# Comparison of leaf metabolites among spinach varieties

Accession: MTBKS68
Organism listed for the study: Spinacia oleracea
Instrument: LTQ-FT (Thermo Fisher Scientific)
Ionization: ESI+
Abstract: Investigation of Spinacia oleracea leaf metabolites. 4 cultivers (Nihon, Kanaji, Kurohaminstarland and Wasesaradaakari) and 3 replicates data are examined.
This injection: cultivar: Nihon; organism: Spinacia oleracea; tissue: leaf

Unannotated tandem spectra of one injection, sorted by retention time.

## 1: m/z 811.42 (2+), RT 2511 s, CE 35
INTENSE [over 33%]: 680.35,736.87
MODERATE [8 to 33%]: 666.13,722.89,788.63,1164.54,1165.50
FAINT [up to 8%]: 308.30,666.86,671.72,681.40,728.09,789.63,793.30,794.15,802.13,995.50,1065.38,1066.52,1067.64,1166.49,1221.55,1222.55,1223.58

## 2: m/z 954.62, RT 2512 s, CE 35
INTENSE [over 33%]: 489.26,595.11,612.39,613.67,768.28,873.51,922.64
MODERATE [8 to 33%]: 451.60

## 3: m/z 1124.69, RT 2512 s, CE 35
INTENSE [over 33%]: 1066.50
MODERATE [8 to 33%]: 1106.61
FAINT [up to 8%]: 864.51,995.63,1038.64,1067.58,1096.64

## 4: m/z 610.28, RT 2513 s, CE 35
INTENSE [over 33%]: 397.24,398.24,448.20,449.28
MODERATE [8 to 33%]: 195.14,366.23,369.27,436.31,437.15,578.24
FAINT [up to 8%]: 174.25,196.14,224.24,236.13,237.23,337.27,348.20,365.17,367.16,368.16,414.36,434.04,435.33,561.30,577.62,593.36

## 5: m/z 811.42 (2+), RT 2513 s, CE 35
INTENSE [over 33%]: 680.20,736.93
MODERATE [8 to 33%]: 666.19,680.96,722.87,788.42,1165.44,1222.48
FAINT [up to 8%]: 666.87,723.77,728.06,737.93,780.39,793.65,994.37,995.50,1065.40,1066.48,1164.59,1166.53,1221.52,1223.51

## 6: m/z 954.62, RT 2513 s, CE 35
INTENSE [over 33%]: 333.42,560.61,613.49,743.58,771.59
MODERATE [8 to 33%]: 856.65

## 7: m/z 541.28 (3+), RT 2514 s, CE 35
INTENSE [over 33%]: 736.48
MODERATE [8 to 33%]: 491.29,509.58
FAINT [up to 8%]: 481.97,497.69,524.96,525.75,582.62,679.78,680.42

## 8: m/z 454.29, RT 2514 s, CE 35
INTENSE [over 33%]: 313.27,436.08
FAINT [up to 8%]: 393.21,444.82

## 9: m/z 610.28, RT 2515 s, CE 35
INTENSE [over 33%]: 397.20,398.19,448.20,449.21,578.22
MODERATE [8 to 33%]: 195.10,366.26,368.18,369.21,436.21,437.13
FAINT [up to 8%]: 174.32,192.16,196.19,224.15,236.17,237.14,337.26,365.18,367.36,404.32,434.19,435.31,577.39,592.23,593.26

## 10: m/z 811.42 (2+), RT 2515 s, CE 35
INTENSE [over 33%]: 680.21,736.76
MODERATE [8 to 33%]: 666.16,680.99,722.84,737.46,788.46,793.56,1164.64,1165.55
FAINT [up to 8%]: 308.10,421.21,667.03,671.87,723.72,728.09,801.74,994.55,995.40,1065.50,1066.48,1067.41,1166.46,1221.53,1222.47

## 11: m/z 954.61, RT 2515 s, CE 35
INTENSE [over 33%]: 433.43,613.59,666.50,850.02,932.79
MODERATE [8 to 33%]: 729.69,760.37,938.40

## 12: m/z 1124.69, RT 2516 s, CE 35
INTENSE [over 33%]: 1066.54
MODERATE [8 to 33%]: 1106.62
FAINT [up to 8%]: 995.62,1038.62,1096.58

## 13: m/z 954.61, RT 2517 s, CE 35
INTENSE [over 33%]: 595.51,612.91,618.45,744.25
MODERATE [8 to 33%]: 303.37,673.24,806.47,831.39,908.47

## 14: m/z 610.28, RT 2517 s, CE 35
INTENSE [over 33%]: 397.22,398.24,448.22,449.20
MODERATE [8 to 33%]: 195.13,236.13,365.19,366.23,368.23,436.34,437.31,577.23,578.24
FAINT [up to 8%]: 174.25,192.09,196.16,224.13,237.25,337.34,369.27,434.21,435.64,592.20

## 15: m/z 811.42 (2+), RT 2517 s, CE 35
INTENSE [over 33%]: 680.17,736.69
MODERATE [8 to 33%]: 666.18,680.94,722.88,737.46,788.26,1164.47,1165.48
FAINT [up to 8%]: 308.24,667.01,727.82,728.52,788.93,793.34,794.08,801.77,994.34,995.47,1065.37,1066.46,1166.57,1221.64,1222.44,1223.56

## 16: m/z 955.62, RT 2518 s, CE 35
INTENSE [over 33%]: 596.64,614.10,621.55,880.12
MODERATE [8 to 33%]: 396.51,556.52,881.59

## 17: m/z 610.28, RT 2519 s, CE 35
INTENSE [over 33%]: 397.23,398.22,448.17,449.18
MODERATE [8 to 33%]: 195.12,365.27,366.28,369.20,436.23,437.25,578.32
FAINT [up to 8%]: 174.11,196.28,224.22,236.18,237.22,337.29,349.24,367.31,368.14,435.15,577.25,592.35,593.30

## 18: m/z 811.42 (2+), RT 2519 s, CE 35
INTENSE [over 33%]: 680.18,736.72
MODERATE [8 to 33%]: 665.96,666.57,680.89,722.75,737.43,788.56,794.10,1164.63,1165.61,1222.60
FAINT [up to 8%]: 308.15,456.13,671.88,723.55,727.89,728.62,787.73,793.18,994.52,995.54,1065.40,1066.47,1166.58,1221.66,1223.49

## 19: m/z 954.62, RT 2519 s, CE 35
INTENSE [over 33%]: 587.40,698.14,797.41,824.11,908.49
MODERATE [8 to 33%]: 365.25,887.24,938.33

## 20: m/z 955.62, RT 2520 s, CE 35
INTENSE [over 33%]: 309.21,479.55,614.59,628.38,743.54,813.80,923.90,937.74
MODERATE [8 to 33%]: 865.54

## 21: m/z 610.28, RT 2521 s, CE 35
INTENSE [over 33%]: 397.16,398.17,448.17,449.16
MODERATE [8 to 33%]: 195.22,366.20,369.16,436.09,437.18,578.22
FAINT [up to 8%]: 196.18,224.04,236.25,237.26,337.34,349.26,365.29,368.14,381.23,414.25,434.24,435.18,577.22,592.23,593.17

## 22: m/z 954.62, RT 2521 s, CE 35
INTENSE [over 33%]: 504.47,593.64
MODERATE [8 to 33%]: 574.85,672.50,676.37

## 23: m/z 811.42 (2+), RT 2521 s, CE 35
INTENSE [over 33%]: 680.36,736.78
MODERATE [8 to 33%]: 666.06,722.97,737.45,788.47,793.69,1165.54
FAINT [up to 8%]: 308.31,667.00,671.66,681.39,713.92,727.80,728.49,780.10,994.41,995.54,1065.60,1066.56,1164.53,1166.60,1221.59,1222.52

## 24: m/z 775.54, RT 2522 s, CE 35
INTENSE [over 33%]: 553.27,583.60,605.35,613.51,739.46,757.40,758.64
MODERATE [8 to 33%]: 245.53,309.32,398.06,439.54,443.19,454.49,467.22,493.49,521.96,595.46,609.39,611.44,612.73,626.77,658.30,673.06,678.43,701.93,703.25,737.01,742.06,742.90
FAINT [up to 8%]: 396.31,519.47,521.34,593.30,662.72,721.51,753.25

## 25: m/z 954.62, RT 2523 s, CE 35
INTENSE [over 33%]: 417.55,613.24,743.50,835.56
MODERATE [8 to 33%]: 609.01,760.31,838.54

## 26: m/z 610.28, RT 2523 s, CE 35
INTENSE [over 33%]: 397.22,398.23,448.20,449.28,578.28
MODERATE [8 to 33%]: 195.09,236.13,365.28,366.19,368.25,369.22,436.16,437.13,577.28
FAINT [up to 8%]: 174.21,196.18,224.12,237.11,336.27,337.29,349.29,367.38,380.12,434.26,435.28,561.27,592.22,593.25

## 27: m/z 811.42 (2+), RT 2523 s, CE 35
INTENSE [over 33%]: 680.20,736.74
MODERATE [8 to 33%]: 666.63,680.95,722.99,737.46,788.45,793.60,1164.41,1165.50
FAINT [up to 8%]: 308.19,456.16,665.98,722.27,727.73,728.49,780.49,794.47,802.03,994.50,995.38,1065.39,1066.46,1067.65,1166.54,1221.56,1222.47

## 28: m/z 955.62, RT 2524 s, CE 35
INTENSE [over 33%]: 524.93,596.61,613.46,792.13,893.53,900.20

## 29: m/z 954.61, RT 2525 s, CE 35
INTENSE [over 33%]: 314.40,595.25,613.41,676.62,823.73,934.72,936.50
MODERATE [8 to 33%]: 824.73

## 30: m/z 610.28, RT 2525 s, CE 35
INTENSE [over 33%]: 397.23,398.21,448.19,449.17
MODERATE [8 to 33%]: 195.16,236.20,365.29,366.20,368.23,369.24,436.25,437.28,578.25
FAINT [up to 8%]: 174.25,196.25,224.23,237.30,337.24,349.15,399.25,577.40,592.21,593.37

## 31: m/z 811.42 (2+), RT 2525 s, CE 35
INTENSE [over 33%]: 680.26,736.94
MODERATE [8 to 33%]: 666.20,680.95,722.90,788.46,1165.43
FAINT [up to 8%]: 666.84,728.30,780.44,793.56,802.31,995.59,1065.46,1066.48,1164.44,1166.45,1221.67,1222.52,1223.65

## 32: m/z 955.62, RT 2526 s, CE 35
INTENSE [over 33%]: 366.17,504.17,507.29,596.49,676.94,909.41
MODERATE [8 to 33%]: 613.71,614.64,623.49,938.40

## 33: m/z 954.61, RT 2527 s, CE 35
INTENSE [over 33%]: 335.20,613.63,703.44,774.48,940.97
MODERATE [8 to 33%]: 576.43,702.24,706.65

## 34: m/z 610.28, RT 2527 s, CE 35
INTENSE [over 33%]: 397.20,398.21,448.20,449.29
MODERATE [8 to 33%]: 195.14,236.23,365.25,366.28,369.21,436.15,437.15,578.23
FAINT [up to 8%]: 196.22,224.05,237.23,337.24,367.24,368.22,414.30,577.17,592.20,593.30

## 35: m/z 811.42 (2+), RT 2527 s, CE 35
INTENSE [over 33%]: 680.19,736.82
MODERATE [8 to 33%]: 666.30,680.85,722.75,737.54,788.30,793.62,1165.49,1222.55
FAINT [up to 8%]: 308.31,667.06,672.05,681.49,723.38,728.13,789.06,794.49,802.45,995.42,1065.49,1066.46,1164.43,1166.67,1221.70,1223.58

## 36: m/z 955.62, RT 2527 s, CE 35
INTENSE [over 33%]: 614.27,884.52
MODERATE [8 to 33%]: 609.16,631.15,844.91,891.54,933.02
FAINT [up to 8%]: 457.82,522.57,579.03

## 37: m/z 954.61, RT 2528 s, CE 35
INTENSE [over 33%]: 523.80,595.53,672.46,723.27,773.52,875.49
MODERATE [8 to 33%]: 504.36,693.52,716.89,853.30,885.68

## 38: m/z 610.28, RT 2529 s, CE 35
INTENSE [over 33%]: 397.24,398.25,448.19,449.21,578.29
MODERATE [8 to 33%]: 195.11,366.26,369.22,437.21
FAINT [up to 8%]: 196.19,224.15,236.15,237.21,337.24,365.27,368.24,405.40,434.17,435.05,436.22,577.18,592.31,593.39

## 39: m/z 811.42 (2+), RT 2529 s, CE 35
INTENSE [over 33%]: 680.27,736.76
MODERATE [8 to 33%]: 666.32,680.98,722.75,737.46,788.36,789.05,793.54,1164.56,1165.52
FAINT [up to 8%]: 308.21,671.60,723.48,727.73,728.41,780.21,801.82,994.35,995.52,1065.47,1066.45,1067.51,1166.60,1221.69,1222.55,1223.57,1359.75

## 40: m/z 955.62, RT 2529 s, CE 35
INTENSE [over 33%]: 559.33,581.43,614.61,807.58
MODERATE [8 to 33%]: 283.61,879.33
